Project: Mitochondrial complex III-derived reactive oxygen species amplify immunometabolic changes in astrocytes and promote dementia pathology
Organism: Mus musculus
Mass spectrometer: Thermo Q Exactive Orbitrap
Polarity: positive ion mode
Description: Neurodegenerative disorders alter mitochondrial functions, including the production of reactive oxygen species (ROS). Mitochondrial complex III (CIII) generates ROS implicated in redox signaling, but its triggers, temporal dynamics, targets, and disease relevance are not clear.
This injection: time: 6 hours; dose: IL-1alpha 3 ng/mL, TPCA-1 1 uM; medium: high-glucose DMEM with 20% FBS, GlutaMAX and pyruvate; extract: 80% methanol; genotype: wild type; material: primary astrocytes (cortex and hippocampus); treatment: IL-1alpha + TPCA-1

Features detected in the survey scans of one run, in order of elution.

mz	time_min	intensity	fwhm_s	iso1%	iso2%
213.142	11.60	5.4e4	362	-	-
139.086	11.60	5.1e4	129	-	-
118.081	11.60	4.5e4	6	-	-
140.107	11.60	4.5e4	5	-	-
120.090	11.60	4.4e4	145	-	-
138.066	11.60	4.4e4	14	-	-
168.051	11.60	3.6e4	16	-	-
129.066	11.62	9.9e4	36	-	-
152.070	11.62	6.9e4	362	-	-
347.228	11.62	6.6e4	12	-	-
153.050	11.62	5.9e4	56	-	-
84.057	11.62	3.7e4	10	-	-
144.059	11.64	6.0e4	10	-	-
294.090	11.64	4.8e4	17	-	-
876.879	11.64	4.7e4	16	-	-
171.095	11.64	4.2e4	145	-	-
303.067	11.66	2.0e5	12	-	-
325.049	11.66	1.2e5	13	-	-
184.065	11.66	8.0e4	34	-	-
318.032	11.66	7.2e4	8	-	-
142.948	11.66	6.9e4	24	-	-
498.219	11.66	6.5e4	12	-	-
451.056	11.66	5.4e4	14	-	-
311.982	11.66	5.0e4	7	-	-
554.168	11.66	3.4e4	12	-	-
232.140	11.68	2.7e5	19	-	-
273.119	11.68	2.5e5	12	-	-
216.035	11.68	1.3e5	11	-	-
293.084	11.68	1.2e5	16	-	-
401.043	11.68	1.2e5	9	-	-
274.103	11.68	9.6e4	9	-	-
238.066	11.68	9.4e4	9	-	-
156.026	11.68	8.3e4	9	-	-
169.133	11.68	6.6e4	361	-	-
318.201	11.68	5.8e4	11	-	-
290.134	11.68	5.2e4	28	-	-
193.982	11.68	4.9e4	7	-	-
164.066	11.68	4.9e4	45	-	-
156.102	11.68	4.8e4	25	-	-
82.048	11.68	4.6e4	198	-	-
197.040	11.68	4.1e4	6	-	-
108.044	11.68	3.2e4	11	-	-
74.024	11.70	3.0e5	13	-	-
289.051	11.70	3.0e5	9	17	-
311.033	11.70	2.2e5	10	19	-
156.964	11.70	1.2e5	10	-	-
241.079	11.70	9.2e4	11	-	-
422.088	11.70	9.1e4	7	-	-
115.050	11.70	7.4e4	19	-	-
106.086	11.70	7.2e4	56	-	-
262.150	11.70	6.6e4	19	-	-
233.076	11.70	5.8e4	7	-	-
257.061	11.70	5.6e4	9	-	-
532.187	11.70	4.9e4	11	-	-
150.112	11.70	4.7e4	148	-	-
206.102	11.70	4.5e4	61	-	-
255.058	11.70	4.4e4	9	-	-
172.169	11.70	4.2e4	22	-	-
202.122	11.70	3.3e4	16	-	-
197.990	11.70	3.1e4	6	-	-
298.101	11.72	3.4e5	11	17	-
135.042	11.72	9.2e4	11	-	-
291.129	11.72	8.3e4	12	-	-
247.128	11.72	6.2e4	11	-	-
314.074	11.72	6.1e4	11	-	-
422.126	11.72	5.9e4	12	-	-
463.097	11.72	5.6e4	9	-	-
156.082	11.72	5.1e4	29	-	-
212.022	11.72	5.0e4	10	-	-
120.055	11.72	4.9e4	100	-	-
147.070	11.72	4.8e4	15	-	-
176.091	11.72	4.5e4	83	-	-
263.087	11.72	4.2e4	9	-	-
309.033	11.72	4.1e4	6	-	-
168.076	11.72	3.9e4	28	-	-
231.124	11.72	3.5e4	22	-	-
324.045	11.75	9.7e4	13	-	-
272.089	11.75	8.1e4	18	-	-
387.028	11.75	5.5e4	9	-	-
263.123	11.75	5.1e4	10	-	-
241.031	11.75	4.0e4	7	-	-
431.008	11.75	4.0e4	5	-	-
408.089	11.77	3.4e5	10	12	-
204.086	11.77	2.4e5	12	-	-
212.053	11.77	9.7e4	15	-	-
190.071	11.77	9.6e4	17	-	-
469.114	11.77	9.2e4	9	-	-
184.082	11.77	5.9e4	31	-	-
436.121	11.77	5.8e4	10	-	-
147.082	11.77	5.2e4	11	-	-
308.076	11.77	5.2e4	18	-	-
285.069	11.77	4.4e4	12	-	-
243.037	11.77	4.2e4	10	-	-
422.105	11.79	6.3e4	11	-	-
238.017	11.79	5.4e4	15	-	-
430.059	11.79	4.8e4	6	-	-
199.001	11.79	4.2e4	22	-	-
142.034	11.79	4.0e4	12	-	-
149.023	11.79	3.8e4	20	-	-
416.992	11.79	3.6e4	7	-	-
